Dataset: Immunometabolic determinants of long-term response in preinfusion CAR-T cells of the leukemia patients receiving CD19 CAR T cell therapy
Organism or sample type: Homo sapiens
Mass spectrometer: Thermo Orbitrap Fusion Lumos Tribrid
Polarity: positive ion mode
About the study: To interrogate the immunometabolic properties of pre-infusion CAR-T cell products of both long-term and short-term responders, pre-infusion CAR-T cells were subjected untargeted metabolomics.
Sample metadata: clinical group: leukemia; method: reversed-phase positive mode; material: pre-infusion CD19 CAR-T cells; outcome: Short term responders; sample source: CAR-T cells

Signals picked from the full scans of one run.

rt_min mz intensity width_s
3.90 373.081 1.7e6 181
3.91 123.055 2.2e6 5
3.93 471.441 5.4e6 133
3.94 374.099 3.2e6 181
3.94 131.118 1.6e6 13
3.97 137.046 3.3e7 4
3.97 269.088 5.4e6 3
3.97 152.057 4.6e6 4
3.97 291.070 4.1e6 5
3.97 284.099 3.5e6 4
3.97 559.151 2.5e6 2
3.97 268.104 2.4e6 4
3.97 194.118 2.1e6 2
3.97 537.169 1.7e6 2
3.98 167.163 4.1e7 4
3.99 158.961 2.1e6 34
4.01 124.052 2.4e6 18
4.01 123.055 2.0e6 5
4.01 218.139 1.9e6 3
4.07 178.123 2.9e6 5
4.07 123.055 1.9e6 3
4.09 122.096 1.2e8 5
4.09 123.099 1.1e7 5
4.15 123.055 1.8e6 7
4.18 202.063 1.8e6 3
4.19 119.068 9.0e6 2
4.19 118.065 5.6e6 2
4.19 211.054 2.0e6 5
4.20 167.090 9.2e8 3
4.20 121.084 6.0e8 3
4.20 122.087 4.6e7 3
4.20 104.057 3.7e7 3
4.20 166.087 1.3e7 3
4.20 132.052 1.2e7 3
4.20 150.063 9.5e6 3
4.20 120.081 7.5e6 3
4.20 371.119 3.7e6 3
4.20 537.202 2.9e6 3
4.20 120.076 2.4e6 2
4.20 387.092 1.8e6 3
4.21 168.086 2.8e6 4
4.21 178.284 1.6e6 3
4.23 122.096 7.8e6 10
4.24 124.052 2.1e6 13
4.27 195.123 2.4e6 5
4.29 191.163 3.6e6 3
4.31 136.112 1.7e6 3
4.32 712.650 3.6e6 3
4.33 712.363 7.3e6 3
4.33 712.220 7.3e6 3
4.33 712.077 5.6e6 3
4.33 712.507 5.5e6 3
4.33 830.756 5.2e6 3
4.33 830.589 4.1e6 3
4.33 831.090 3.6e6 3
4.33 623.569 2.6e6 3
4.33 623.319 2.6e6 3
4.33 623.444 2.5e6 3
4.33 712.793 2.2e6 3
4.33 623.193 2.0e6 3
4.33 711.934 1.9e6 3
4.33 996.705 1.9e6 3
4.33 996.905 1.7e6 3
4.36 208.190 2.6e6 3
4.38 136.062 4.2e6 23
4.38 708.368 1.6e6 3
4.39 708.511 1.8e6 3
4.41 118.086 1.8e6 14
4.42 239.149 4.6e6 3
4.43 709.936 3.6e7 3
4.43 710.078 3.5e7 3
4.43 709.793 2.9e7 3
4.43 710.221 2.7e7 3
4.43 828.090 2.5e7 3
4.43 828.424 1.8e7 3
4.43 621.319 1.8e7 3
4.43 827.923 1.8e7 3
4.43 621.445 1.7e7 3
4.43 710.364 1.7e7 3
4.43 621.570 1.3e7 3
4.43 621.194 1.3e7 3
4.43 709.650 1.1e7 3
4.43 993.506 1.0e7 3
4.43 993.706 9.7e6 3
4.43 710.508 9.4e6 3
4.43 1241.630 8.0e6 3
4.43 993.907 7.1e6 3
4.43 827.756 7.1e6 3
4.43 828.758 6.8e6 3
4.43 1241.379 6.1e6 3
4.43 1242.131 5.4e6 3
4.43 621.069 4.5e6 3
4.43 621.820 4.3e6 3
4.43 993.105 2.9e6 3
4.43 1241.128 2.3e6 3
4.43 621.946 2.1e6 3
4.44 993.305 7.2e6 3
4.44 994.107 4.1e6 3
4.45 715.795 3.1e6 3
4.45 715.938 2.7e6 3
